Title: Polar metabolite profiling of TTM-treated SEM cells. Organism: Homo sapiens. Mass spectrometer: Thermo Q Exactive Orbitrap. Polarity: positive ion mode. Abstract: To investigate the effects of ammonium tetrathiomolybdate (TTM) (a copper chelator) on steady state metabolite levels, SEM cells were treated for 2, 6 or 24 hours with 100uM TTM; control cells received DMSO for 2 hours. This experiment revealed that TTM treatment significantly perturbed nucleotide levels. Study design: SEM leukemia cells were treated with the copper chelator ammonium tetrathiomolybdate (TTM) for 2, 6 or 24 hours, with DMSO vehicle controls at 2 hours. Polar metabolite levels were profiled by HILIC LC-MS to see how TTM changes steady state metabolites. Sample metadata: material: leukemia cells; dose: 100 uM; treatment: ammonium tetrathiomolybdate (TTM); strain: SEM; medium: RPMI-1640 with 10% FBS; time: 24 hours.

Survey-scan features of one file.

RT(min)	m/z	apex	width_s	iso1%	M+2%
18.91	184.181	2.3e5	85	-	-
18.91	130.159	1.7e5	86	-	-
18.91	473.266	9.4e4	77	-	-
18.91	228.007	8.1e4	16	-	-
18.91	274.171	8.1e4	20	-	-
18.93	852.765	1.2e5	6	-	-
18.93	144.922	1.2e5	6	-	-
18.93	788.792	1.2e5	8	-	-
18.93	673.808	1.0e5	8	-	-
18.93	841.772	1.0e5	8	-	-
18.93	214.228	9.8e4	71	-	-
18.93	810.773	9.8e4	9	-	-
18.93	830.783	9.2e4	9	-	-
18.93	102.092	8.9e4	42	-	-
18.93	726.792	8.6e4	14	-	-
18.95	608.779	2.6e5	38	-	-
18.95	608.805	2.4e5	31	-	-
18.95	714.769	1.8e5	26	-	-
18.95	820.735	1.0e5	27	-	-
18.97	838.770	1.7e5	14	-	-
18.97	776.768	1.5e5	8	-	-
18.97	736.751	1.4e5	16	-	-
18.97	754.787	1.1e5	16	-	-
18.97	780.714	1.0e5	12	-	-
18.99	502.814	5.7e5	40	-	-
18.99	674.750	2.2e5	26	-	-
18.99	652.769	2.2e5	21	-	-
18.99	586.823	1.8e5	27	-	-
18.99	648.823	1.4e5	19	-	-
18.99	564.841	1.2e5	15	-	-
18.99	714.742	9.8e4	7	-	-
18.99	116.071	8.7e4	75	-	-
18.99	796.689	7.9e4	30	-	-
19.01	334.875	6.1e5	28	-	-
19.01	224.913	5.3e5	26	-	-
19.01	418.858	4.7e5	32	-	-
19.01	440.840	4.2e5	28	-	-
19.01	546.805	2.8e5	37	-	-
19.01	692.787	2.6e5	18	-	-
19.01	630.786	2.4e5	34	-	-
19.01	268.903	2.4e5	24	-	-
19.01	670.805	2.3e5	18	-	-
19.01	480.858	2.0e5	31	-	-
19.01	279.160	2.0e5	83	-	-
19.01	542.859	1.4e5	25	-	-
19.01	178.123	1.2e5	76	-	-
19.01	798.752	1.2e5	23	-	-
19.01	732.805	1.0e5	20	-	-
19.01	922.753	1.0e5	12	-	-
19.01	664.796	8.7e4	35	-	-
19.03	312.893	1.8e5	23	-	-
19.03	186.919	1.7e5	22	-	-
19.03	228.910	8.4e4	25	-	-
19.07	292.883	2.6e5	23	-	-
19.07	243.981	1.8e5	19	-	-
19.07	398.847	1.0e5	34	-	-
19.09	568.786	5.6e5	40	-	-
19.09	584.760	4.3e5	30	-	-
19.09	252.890	4.2e5	25	-	-
19.09	524.823	3.0e5	29	-	-
19.09	502.840	2.5e5	28	-	-
19.09	646.760	2.1e5	31	-	-
19.09	708.761	2.0e5	31	-	-
19.09	562.778	1.7e5	30	-	-
19.09	358.854	1.6e5	22	-	-
19.09	690.724	1.6e5	31	-	-
19.09	668.743	1.6e5	34	-	-
19.09	436.842	1.5e5	40	-	-
19.09	80.954	1.3e5	22	-	-
19.09	414.821	1.3e5	24	-	-
19.09	758.733	1.2e5	20	-	-
19.09	662.734	1.1e5	18	-	-
19.09	496.832	1.1e5	19	-	-
19.09	792.743	1.0e5	12	-	-
19.09	396.875	1.0e5	29	-	-
19.09	464.820	9.8e4	27	-	-
19.09	752.724	9.4e4	28	-	-
19.11	372.831	8.4e5	30	-	-
19.11	412.823	7.7e5	30	-	-
19.11	478.796	5.9e5	31	-	-
19.11	200.894	5.4e5	21	-	-
19.11	330.877	2.4e5	27	-	-
19.11	456.814	2.3e5	28	-	-
19.11	350.849	2.3e5	21	-	-
19.11	388.805	2.0e5	21	-	-
19.11	434.832	1.9e5	24	-	-
19.11	624.752	1.8e5	27	-	-
19.11	144.934	1.7e5	19	-	-
19.11	686.779	1.7e5	28	-	-
19.11	624.778	1.6e5	24	-	-
19.11	730.744	1.3e5	31	-	-
19.11	374.828	1.1e5	28	-	-
19.11	602.797	1.0e5	31	-	-
19.11	558.832	8.4e4	33	-	-
19.11	684.716	8.4e4	26	-	-
19.13	322.833	3.0e5	18	-	-
19.13	428.797	2.2e5	25	-	-
19.13	518.814	1.4e5	24	-	-
19.13	770.761	1.2e5	26	-	-
19.13	251.055	9.9e4	41	-	-
19.13	96.928	8.9e4	20	-	-
19.13	138.920	8.9e4	33	-	-
19.13	748.776	8.6e4	27	-	-
19.13	578.752	8.2e4	26	-	-
19.13	240.887	8.1e4	21	-	-
19.14	518.788	3.1e5	30	-	-
19.14	178.874	9.9e4	18	-	-
19.16	176.876	3.9e5	20	-	-
19.16	282.840	2.9e5	15	-	-
19.16	308.857	1.9e5	22	-	-
19.16	540.797	1.7e5	22	-	-
19.16	600.734	1.7e5	24	-	-
19.16	181.034	1.1e5	70	-	-
19.16	421.175	9.8e4	60	-	-
19.16	216.868	8.5e4	19	-	-
19.18	94.930	4.8e5	22	-	-
19.18	147.169	3.3e5	82	-	-
19.18	202.893	1.1e5	15	-	-
19.18	814.726	8.3e4	33	-	-
19.18	210.090	8.0e4	33	-	-
19.18	203.224	8.0e4	69	-	-
19.20	212.213	2.3e5	88	-	-
19.20	252.049	1.2e5	39	-	-
19.22	494.770	2.2e5	24	-	-
19.22	429.241	8.7e4	62	-	-
19.26	534.762	1.1e5	31	-	-
19.30	122.097	6.9e5	59	-	-
19.30	142.050	8.9e4	77	-	-
19.34	128.950	1.0e5	13	-	-
19.36	155.107	1.5e5	76	-	-
19.42	184.061	1.6e5	81	-	-
19.44	152.048	7.6e5	74	-	-
19.46	194.118	5.5e5	71	-	-
19.52	87.092	9.7e4	68	-	-
19.60	228.196	2.6e5	82	-	-
19.60	170.118	1.4e5	82	-	-
19.62	276.196	1.5e5	77	-	-
19.62	400.245	8.0e4	66	-	-
19.66	151.097	1.4e5	76	-	-
19.68	251.186	2.5e5	69	-	-
19.68	193.134	1.8e5	74	-	-
19.68	237.197	1.6e5	71	-	-
19.68	199.170	9.4e4	80	-	-
19.68	120.066	8.6e4	73	-	-
19.70	194.085	3.0e5	40	16	-
19.70	239.149	1.8e5	69	-	-
19.70	185.093	1.6e5	36	-	-
19.70	226.181	1.4e5	75	-	-
19.70	184.074	1.1e5	77	-	-
19.70	244.191	9.2e4	74	-	-
19.70	168.069	8.6e4	7	-	-
19.70	141.066	8.1e4	69	-	-
19.72	171.186	8.3e4	73	-	-
19.74	172.117	1.2e5	73	-	-
19.76	139.051	1.0e5	75	-	-
19.76	313.177	8.6e4	47	-	-
19.78	190.108	1.2e5	47	-	-
19.78	441.272	8.4e4	39	-	-
19.82	309.228	1.3e5	73	-	-
19.86	180.087	1.8e5	55	-	-
19.86	210.101	9.6e4	47	-	-
19.86	237.170	9.3e4	74	-	-
19.88	162.077	2.3e5	78	-	-
19.88	449.339	1.3e5	37	-	-
19.88	163.133	9.9e4	60	-	-
19.88	218.949	9.9e4	45	-	-
19.88	378.875	9.1e4	17	-	-
19.90	296.927	1.9e5	22	-	-
19.90	202.922	1.0e5	28	-	-
19.90	123.041	9.5e4	50	-	-
19.90	341.219	8.3e4	40	-	-
19.92	102.128	6.3e5	66	-	-
19.94	104.071	2.6e5	69	-	-
19.94	240.143	8.4e4	52	-	-
19.94	179.061	8.0e4	43	-	-
19.96	139.018	1.4e5	46	-	-
19.99	143.040	4.9e5	45	-	-
19.99	154.045	2.8e5	73	-	-
19.99	161.051	2.5e5	46	-	-
19.99	197.018	1.3e5	25	-	-
19.99	351.938	1.3e5	10	-	-
19.99	297.961	9.5e4	16	-	-
19.99	164.067	9.4e4	46	-	-
19.99	460.824	8.5e4	14	-	-
